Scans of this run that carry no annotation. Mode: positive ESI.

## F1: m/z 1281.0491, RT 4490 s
```
1265.2385/2947;
1264.4458/10000;
1263.8229/4743;
1239.3518/1916;
1224.2692/1525;
1222.5101/2505;
1215.5288/1594;
1070.0707/1629;
1044.0825/1938;
1030.9700/1428;
1029.8906/4019;
1028.9478/3729;
1014.0970/1697;
818.5128/2038;
775.8562/1578;
702.7883/1563;
695.6610/1511;
608.8663/1357
```

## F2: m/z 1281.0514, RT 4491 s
```
1271.9823/1809;
1264.3326/2433;
1263.5553/10000;
1262.7156/5220;
1246.5638/1882;
1245.5731/1737;
1234.9701/1842;
1233.5927/1164;
1221.5170/2881;
1125.1532/1100;
1029.0481/1093;
1028.2687/1817;
1023.0798/1152;
981.1514/1045;
916.0695/1023;
895.9872/1475;
678.5323/1116;
650.6199/1431
```

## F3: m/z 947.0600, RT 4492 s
```
930.1523/10000;
929.1536/4241;
928.4204/878;
912.0996/551;
887.0819/646;
647.7879/1108;
603.7487/437
```

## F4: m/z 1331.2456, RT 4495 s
```
1315.5918/10000;
1314.9618/2264;
1221.6102/752;
1220.3279/700;
1111.6191/482;
1001.0498/803;
819.0482/564;
743.8763/559;
704.7871/591;
667.9128/537;
666.9150/683;
665.8633/743;
557.3806/606;
509.4998/478;
491.5286/460;
470.6753/511;
467.1319/627;
409.4778/575
```

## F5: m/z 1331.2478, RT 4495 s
```
1314.5491/10000;
1313.8813/1863;
1049.2201/421;
685.9406/404;
667.8716/768;
666.9519/2106;
665.9714/1736;
664.8973/772;
636.7952/403;
611.7374/539;
575.6743/432;
433.4688/421;
409.4330/604;
383.3369/452;
327.2043/402
```

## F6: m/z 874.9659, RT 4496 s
```
858.0225/8933;
857.0652/4061;
839.9199/828;
618.7433/472;
605.7424/613;
603.6054/5933;
601.6145/2337;
590.8433/608;
577.6122/2321;
575.5479/10000;
573.6367/427;
563.8360/422;
562.7844/579;
549.7253/430
```

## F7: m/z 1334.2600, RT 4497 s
```
1317.4946/10000;
1316.6620/3376;
1315.7522/949;
1304.3009/1675;
1274.5411/1326;
1260.4237/532;
1193.6506/564;
1177.6505/463;
1023.2219/566;
939.2175/451;
912.1777/487;
771.7831/521;
714.6958/438;
702.4565/446;
603.7856/497;
434.6569/477;
423.4299/534;
395.4102/654
```

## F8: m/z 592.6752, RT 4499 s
```
592.9962/53;
592.9497/52;
592.9080/61;
592.8650/67;
592.6743/10000;
592.5172/75;
592.4708/65;
592.4280/62;
592.3871/69;
592.2995/51;
591.6636/2242
```

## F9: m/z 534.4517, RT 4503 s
```
517.4102/3035;
516.4266/10000;
506.6632/549;
503.7838/588;
499.5420/908;
492.4949/865;
490.4096/619;
488.5409/538;
476.1837/1268;
475.0305/3908;
474.1861/2590;
458.3373/512;
415.9818/2506;
378.8086/518
```

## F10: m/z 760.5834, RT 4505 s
```
742.9351/1129;
184.1005/10000
```

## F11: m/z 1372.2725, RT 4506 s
```
1356.3464/1317;
1355.4430/6158;
1259.6594/1065;
1137.2338/1027;
1051.4728/1087;
1033.2289/964;
1003.4067/1113;
812.7288/3603;
798.9850/952;
786.8143/5273;
785.8870/6540;
784.7141/10000;
770.9261/2008;
758.6346/1107;
743.6879/964;
742.7631/1938;
708.9010/1570;
616.5857/1229
```

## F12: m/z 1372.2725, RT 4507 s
```
1354.5236/2038;
1330.5682/632;
1316.5947/736;
1313.1472/616;
1312.5209/1315;
1310.8156/597;
1262.2361/574;
1242.6748/511;
1182.1532/525;
1106.3463/540;
821.7063/791;
811.9430/627;
786.7661/639;
785.8776/10000;
784.8579/6251;
783.7881/727;
742.8667/516;
356.3460/487
```

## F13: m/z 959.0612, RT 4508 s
```
943.0502/496;
942.1213/10000;
941.3003/3542;
940.4232/432;
924.2473/1176;
923.4810/553;
899.0775/767;
659.7911/3291;
657.7470/840;
631.7560/1816;
603.6336/1459;
356.2101/717
```

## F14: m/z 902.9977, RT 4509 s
```
886.0616/5461;
885.1882/2563;
605.6703/434;
603.6528/10000;
590.7858/654;
577.7180/496
```

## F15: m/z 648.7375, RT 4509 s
```
649.1061/52;
649.0068/69;
648.9545/64;
648.9078/54;
648.7370/10000;
648.5526/61;
648.5079/73;
648.4097/62;
647.7264/1796
```

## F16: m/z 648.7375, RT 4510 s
```
630.7296/10000
```

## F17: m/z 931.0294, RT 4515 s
```
914.1189/10000;
913.1991/4091;
912.5547/679;
896.0780/495;
647.8934/629;
646.9119/550;
631.6870/7735;
630.6543/771;
629.6509/2671;
619.8222/742;
618.8365/1441;
605.6394/2117;
603.5888/3415
```

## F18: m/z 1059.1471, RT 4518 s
```
1043.0900/556;
1042.2672/10000;
1041.2361/3533;
1024.2321/2374;
1023.2048/601;
1015.1527/468;
1003.2628/978;
1000.0159/865;
999.0765/672;
887.8497/401;
806.6389/496;
524.8818/410;
402.9263/410
```

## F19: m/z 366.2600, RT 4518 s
```
349.1123/4062;
348.2909/4060;
348.2166/10000;
274.0375/3858;
268.2205/3778;
250.1617/3564;
246.2412/4192;
130.8505/4510;
123.9796/3280;
123.1174/5659;
123.0325/3605;
109.1015/6382;
106.0817/4170
```

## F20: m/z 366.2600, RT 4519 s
```
349.2960/3430;
348.3440/10000;
347.6660/876;
338.3557/558;
331.3466/903;
330.3282/964;
324.3356/1428;
323.2402/723;
322.2847/997;
321.2639/620;
320.2822/470;
308.3608/1824;
307.2148/1191;
306.3086/3618;
305.3642/622;
280.2509/858;
277.3391/476;
239.2320/614
```

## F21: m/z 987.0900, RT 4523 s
```
970.2076/10000;
969.2572/4097;
968.2688/891;
952.2655/539;
927.0247/547;
687.7612/1957;
603.7999/1210
```

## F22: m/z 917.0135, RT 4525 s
```
900.1674/10000;
899.0748/3667;
882.0787/623;
857.8771/485;
632.8081/410;
617.5892/2278;
603.6646/1266;
356.2285/427
```

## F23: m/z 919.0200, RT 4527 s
```
902.0682/10000;
900.9576/8842;
884.1104/1333;
873.2864/1954;
860.9594/1314;
859.9087/1559;
858.9827/1620;
834.8694/1009;
680.8861/2296;
647.8367/1275;
633.1290/1580;
619.7809/5200;
617.7007/3435;
605.7719/2351;
604.8052/1612;
591.7820/1373;
590.8552/1189;
563.7488/1178
```

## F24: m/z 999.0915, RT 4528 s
```
982.2463/5995;
981.2014/10000;
964.1901/3332;
963.2100/1048;
957.2200/753;
941.2299/613;
939.8373/548;
939.0909/757;
925.1857/573;
901.1633/657;
732.9675/479;
674.9274/442
```

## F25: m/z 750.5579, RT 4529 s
```
733.8154/1696;
732.7941/10000;
732.0294/4189;
714.5106/730;
707.6400/7588;
703.8008/679;
690.6628/1774;
662.8989/690;
661.9312/1242;
626.7679/1293;
620.6802/755;
412.3866/1017;
390.3012/4653;
361.2966/1459;
338.4213/1116;
302.3412/1012;
301.2917/2830;
300.3484/2347
```

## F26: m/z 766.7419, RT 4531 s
```
750.6729/1007;
749.7346/10000;
748.9283/3787;
730.6422/820;
724.7001/1482;
723.6123/6307;
708.3365/526;
707.4691/1588;
706.2322/1846;
643.6578/525;
635.7532/807;
626.6439/485;
625.7379/6027;
620.7832/809;
605.6906/566;
586.7883/475;
467.6779/426;
390.4554/490
```

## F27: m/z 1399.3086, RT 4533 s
```
1383.5459/10000;
1382.9081/3933;
1382.0635/850;
1287.6042/977;
1286.7708/939;
1259.6385/908;
1101.2704/880;
1023.0494/1425;
961.2722/1159;
919.2419/941;
914.7178/1221;
838.7124/834;
829.9395/999;
784.8606/1331;
612.7565/906;
484.5552/972;
463.5418/1088;
392.4454/1172
```

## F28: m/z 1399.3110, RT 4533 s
```
1382.4863/10000;
1300.5236/644;
1226.4979/610;
1176.4630/814;
1044.0555/567;
960.2349/656;
954.0526/923;
912.3889/659;
892.1422/657;
838.2650/566;
823.8325/819;
812.9048/1490;
784.8391/635;
739.8942/597;
571.6555/696;
545.6854/636;
411.4405/706;
395.4516/616
```

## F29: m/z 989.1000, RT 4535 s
```
972.1661/10000;
971.0984/2292;
954.2145/403;
929.1836/834;
689.8383/1165;
687.8561/587;
605.7847/642
```

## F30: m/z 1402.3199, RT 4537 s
```
1386.6775/839;
1385.5540/10000;
1384.9083/3725;
1343.6244/950;
1235.1992/809;
996.2949/951;
903.0233/736;
842.0251/1820;
827.0902/1036;
820.1901/658;
816.1188/688;
813.9541/679;
799.9645/874;
799.0508/1185;
780.8879/718;
744.0454/872;
613.7817/740;
601.8768/891
```

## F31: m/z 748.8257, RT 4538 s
```
748.8324/927;
338.3777/2260;
300.3257/10000;
184.0732/3008
```

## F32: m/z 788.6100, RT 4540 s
```
771.8438/565;
770.9750/2717;
770.0386/1204;
730.8668/458;
603.6848/1848;
185.0656/585;
184.0445/10000
```

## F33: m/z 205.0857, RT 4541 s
```
188.9742/6307;
188.1650/10000;
149.1310/9197;
140.9552/7128;
135.1172/8666;
130.1231/8634;
120.9635/6143;
107.0850/6320
```

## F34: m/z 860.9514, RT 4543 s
```
860.9517/10000;
842.9415/419;
356.3885/1432;
352.3936/322;
338.3779/195;
328.3572/207;
300.3259/2615;
296.3310/604;
282.3155/291;
184.0733/147
```

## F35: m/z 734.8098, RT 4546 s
```
734.8134/821;
356.3882/2081;
328.3570/10000;
184.0732/9512
```

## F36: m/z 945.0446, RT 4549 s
```
928.1383/10000;
927.1132/2329
```

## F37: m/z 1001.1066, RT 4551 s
```
984.1869/10000;
983.0988/7979;
971.3615/599;
966.2539/2389;
942.0103/526;
940.9526/1797;
881.0059/483;
870.0884/448;
855.4108/464;
759.9618/1312;
730.0167/1104;
718.0768/710;
717.1990/732;
701.7561/1047;
562.8578/432
```

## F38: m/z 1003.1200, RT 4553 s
```
986.2893/5564;
985.2643/10000;
967.8759/672;
967.1011/1208;
959.4404/1239;
954.0881/970;
947.0348/749;
945.0641/779;
942.6432/891;
885.2937/764;
883.6340/836;
826.9012/754;
731.5974/1114;
703.7937/1476;
634.7283/1289;
605.6640/846;
603.5519/702;
520.7743/726
```

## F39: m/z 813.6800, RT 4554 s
```
796.9799/571;
795.8173/5327;
755.7916/425;
754.7098/551;
184.9490/488;
184.0066/10000
```

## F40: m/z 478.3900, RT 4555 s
```
419.8524/10000;
418.8558/1394;
360.8380/2683;
322.9140/2888;
304.9042/1179;
102.1277/652
```

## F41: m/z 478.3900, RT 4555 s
```
461.3456/5400;
460.3330/10000;
450.4665/1010;
443.4423/732;
442.3485/641;
436.4822/721;
435.3391/553;
434.2772/479;
433.4741/1062;
420.1817/1987;
419.2561/2240;
418.2466/3794;
400.2863/807;
391.4264/607;
361.2029/1029;
360.3943/584;
337.3189/2212;
334.9651/682
```

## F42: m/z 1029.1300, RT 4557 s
```
1013.2723/714;
1012.3059/6951;
1011.4176/10000;
1010.7106/1385;
995.1299/636;
994.1326/759;
993.1119/960;
985.3463/1199;
971.4431/1132;
968.9540/1217;
952.0555/801;
945.0994/750;
926.9197/621;
916.3259/762;
898.8054/659;
787.9227/659;
601.8009/657;
512.5692/693
```

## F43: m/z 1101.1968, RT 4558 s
```
1084.3564/10000;
1083.1344/3706;
1066.3202/1808;
1065.2151/527;
1058.0034/459;
1048.2524/451;
1043.2153/864;
1042.0596/2595;
1041.2825/704;
1040.3584/409;
955.2947/498;
918.9279/408;
918.0682/505;
818.8922/627;
725.4229/427
```

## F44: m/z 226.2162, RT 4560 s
```
209.1767/1639;
208.1343/3433;
184.1581/1343;
168.0137/575;
167.1251/10000;
166.1383/2725;
150.1203/1443;
100.1361/1761;
86.1199/2581
```

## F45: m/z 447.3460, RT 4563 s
```
429.4539/784;
307.2288/3167;
289.1409/10000;
149.1129/424;
141.1151/5352;
99.0942/1538;
85.1035/1630
```

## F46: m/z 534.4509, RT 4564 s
```
517.4312/4565;
516.4651/10000;
499.3853/1529;
498.5005/786;
493.1316/856;
491.2877/792;
490.4539/716;
489.5784/1004;
476.0555/2423;
475.0761/4703;
474.2467/4873;
464.8443/840;
446.4794/681;
434.0140/722;
430.2749/598;
417.1140/1025;
416.0454/5441;
393.4037/696
```

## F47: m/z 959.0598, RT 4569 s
```
942.2279/10000;
941.2444/4985;
940.6438/949;
913.1930/425;
659.8090/1535;
657.8090/569;
647.8451/821;
646.8352/1956;
631.6420/771;
603.7078/1037
```

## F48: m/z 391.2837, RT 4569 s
```
373.4002/1004;
279.1629/10000;
261.1007/2732;
167.0825/1661;
148.9875/7710;
113.0793/2791
```

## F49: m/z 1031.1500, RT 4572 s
```
1014.2144/10000;
1013.0612/4545;
1001.8967/656;
1001.0702/467;
996.3204/491;
995.1910/518;
971.2100/843;
956.5894/589;
938.4163/562;
929.5452/763;
911.1671/468;
880.6263/434;
866.9709/609;
799.8417/440;
760.9966/963;
703.5496/473;
664.2017/423;
551.6012/441
```

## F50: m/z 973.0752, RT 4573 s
```
957.0204/537;
956.1421/10000;
955.0089/4863;
939.2036/451;
928.5674/450;
913.7677/684;
912.9371/849;
673.8556/706
```

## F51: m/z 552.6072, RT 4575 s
```
535.7637/4473;
534.7460/10000
```

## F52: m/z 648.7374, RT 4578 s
```
648.7369/10000;
340.3929/63
```

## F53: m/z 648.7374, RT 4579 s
```
631.6346/3138;
630.7009/10000
```

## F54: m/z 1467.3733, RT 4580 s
```
1450.6793/10000;
1449.9294/3608;
1448.6705/1238;
1420.9834/678;
1354.4458/2708;
1350.6464/644;
1340.1840/865;
1294.6217/1157;
1220.3939/771;
960.3750/705;
878.3923/854;
864.5314/758;
838.7225/753;
828.9093/618;
817.9761/1837;
756.5121/818;
681.8914/860;
463.7002/724
```

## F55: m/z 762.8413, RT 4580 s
```
762.8444/681;
356.3885/6543;
186.0776/774;
185.0769/1962;
184.0733/10000
```

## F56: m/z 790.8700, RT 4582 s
```
773.8804/541;
772.8263/826;
605.6514/5791;
300.9716/582;
300.3412/10000;
184.0729/443
```

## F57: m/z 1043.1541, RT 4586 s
```
1026.3737/9469;
1025.2402/10000;
1015.6359/532;
1012.6742/548;
1008.3141/1804;
1007.0043/1037;
983.8751/613;
983.0267/1530;
981.7472/628;
945.3773/921;
912.0464/657;
894.2246/469;
882.2230/664;
759.8512/535;
687.7742/499;
606.7723/472;
508.6989/526;
237.2060/658
```

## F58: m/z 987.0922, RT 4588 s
```
970.1334/10000;
969.0074/1721;
687.7283/501;
603.7487/435
```

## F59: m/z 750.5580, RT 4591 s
```
733.6520/1266;
732.7424/4519;
731.9934/1396;
707.6655/10000;
692.6379/909;
691.0502/426;
663.7400/530;
652.6338/712;
627.8704/521;
626.6705/1234;
609.6713/1315;
595.8002/649;
412.4371/1193;
390.3315/5298;
388.3331/487;
364.3079/859;
361.4111/1289;
338.4084/504
```

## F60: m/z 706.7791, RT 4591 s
```
706.7813/2542;
594.6548/2120;
578.6596/2183;
576.6440/7109;
548.6122/2113;
538.5912/649;
338.3778/10000;
324.3621/481;
310.3469/698;
282.3155/9897;
268.2996/460;
184.0733/8584
```

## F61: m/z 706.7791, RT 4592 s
```
689.8063/930;
688.7079/1812;
662.8583/512;
648.6882/552;
618.7858/695;
594.7794/2651;
580.5839/504;
578.7401/3328;
577.7348/1249;
576.7573/10000;
552.6720/1337;
548.7114/2888;
538.7316/1015;
510.5940/696;
338.4043/6289;
324.3990/574;
282.3011/3943;
183.9995/1675
```

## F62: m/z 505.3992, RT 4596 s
```
497.0450/1349;
489.2509/673;
488.3857/2578;
487.4825/10000;
475.4875/770;
469.5231/1199;
463.4846/662;
461.3368/620;
447.3192/1185;
446.2847/623;
445.2828/2500;
429.4722/814;
427.1340/529;
418.2021/679;
417.1678/1033;
405.2408/565;
364.4463/659;
283.3128/479
```

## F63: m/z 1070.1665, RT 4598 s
```
1055.0438/1270;
1054.2568/10000;
1053.3824/6041;
1052.5967/2038;
1042.2936/1328;
1039.8335/931;
1036.3615/1430;
1035.6179/1372;
1027.1559/1158;
1013.2054/1485;
1012.2913/1209;
1011.1746/1815;
986.2439/816;
984.0636/982;
981.1381/941;
920.9967/921;
771.9023/1563;
756.6353/797
```

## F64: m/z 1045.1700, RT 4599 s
```
1029.0898/933;
1028.2911/10000;
1027.2803/8194;
1026.5685/2193;
1010.4453/947;
1009.4266/1169;
987.1293/1555;
986.3505/2984;
985.1001/3302;
970.9399/1398;
913.9810/888;
887.2926/1075;
869.1643/1261;
805.0233/1139;
781.6938/909;
763.7356/1094;
716.9346/797;
647.7399/1197
```

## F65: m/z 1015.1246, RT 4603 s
```
998.1924/8095;
997.1864/10000;
985.4628/780;
979.2085/1213;
970.0765/950;
969.2551/1417;
957.0739/858;
955.0398/1032;
953.2561/813;
937.1929/987;
930.1208/843;
927.4817/988;
715.7819/2119;
689.9883/724;
605.5601/944;
603.9298/773;
515.5372/752;
356.3436/1050
```

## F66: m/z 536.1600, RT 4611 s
```
476.8700/3054;
417.8570/4822;
415.0363/3494;
392.8510/756;
359.0287/1713;
358.8439/1149;
344.9760/2671;
341.0174/707;
322.9140/669;
320.9192/1447;
302.9086/639;
299.0616/10000;
281.0510/5355;
239.0943/678;
223.0634/958;
221.0840/912;
167.0555/1698;
149.0448/5514
```

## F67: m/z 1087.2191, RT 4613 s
```
1070.2360/10000;
1069.2732/7198;
1057.5017/931;
1052.2446/1046;
1051.3363/2009;
1030.4720/2240;
1027.1437/2849;
1014.8137/761;
1007.2805/869;
983.2036/922;
925.2676/961;
898.1417/748;
849.0878/1140;
843.6183/846;
823.5076/922;
647.0048/748;
543.3200/824;
522.5649/802
```

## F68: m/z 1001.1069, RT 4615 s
```
985.2400/726;
984.2411/8895;
983.2159/10000;
966.7454/909;
965.4958/921;
956.9558/885;
943.3403/699;
942.6257/1343;
887.0012/699;
790.6610/841;
759.9047/951;
744.8202/1150;
743.8824/797;
706.4916/764;
656.0485/633;
652.8407/980;
555.3687/846;
461.4628/645
```

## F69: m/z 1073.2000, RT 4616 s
```
1056.3108/10000;
1055.2349/7032;
1043.1519/587;
1037.1088/666;
1030.1914/569;
1014.8258/1064;
1013.8187/2722;
1001.3147/656;
956.3923/577;
914.8730/627;
891.2178/635;
890.5900/768;
882.7562/1102;
732.7491/691;
705.8339/645;
532.4895/582;
468.4533/814;
372.4217/750
```

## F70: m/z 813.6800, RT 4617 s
```
795.8168/4011;
754.7489/607;
606.6547/473;
445.5239/982;
184.0419/10000
```

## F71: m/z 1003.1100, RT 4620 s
```
1003.1079/10000;
994.3776/768;
987.0110/663;
986.1510/3740;
985.1228/5972;
974.7610/622;
973.7523/1111;
969.5634/765;
944.1772/760;
943.2347/1173;
942.1819/952;
925.1001/678;
922.2676/608;
915.7814/575;
870.9987/671;
811.8304/616;
702.7053/562;
312.2681/633
```

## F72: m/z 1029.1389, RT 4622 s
```
1012.3096/10000;
1011.1814/4258;
971.0360/613;
969.7163/456;
968.9861/978;
870.9849/507;
356.3655/426
```

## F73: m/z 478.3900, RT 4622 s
```
437.8639/574;
419.8524/10000;
418.8549/1624;
360.8383/3320;
322.9146/3525;
304.9032/1085
```

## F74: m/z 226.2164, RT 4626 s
```
209.1839/1655;
208.1317/3723;
184.1723/1229;
183.1285/493;
169.1887/548;
168.0064/948;
167.1457/10000;
166.1120/3962;
150.1339/2318;
141.0984/1611
```

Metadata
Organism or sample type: Homo sapiens
Mass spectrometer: LTQ Orbitrap Velos
Run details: treatment: icMERS-CoV infection; material: primary human airway epithelial cells; time: 12 h; extract: MPLEx chloroform/methanol, lipid phase; method: lipidomics, positive mode, LC-MS/MS, LTQ Orbitrap Velos
Title: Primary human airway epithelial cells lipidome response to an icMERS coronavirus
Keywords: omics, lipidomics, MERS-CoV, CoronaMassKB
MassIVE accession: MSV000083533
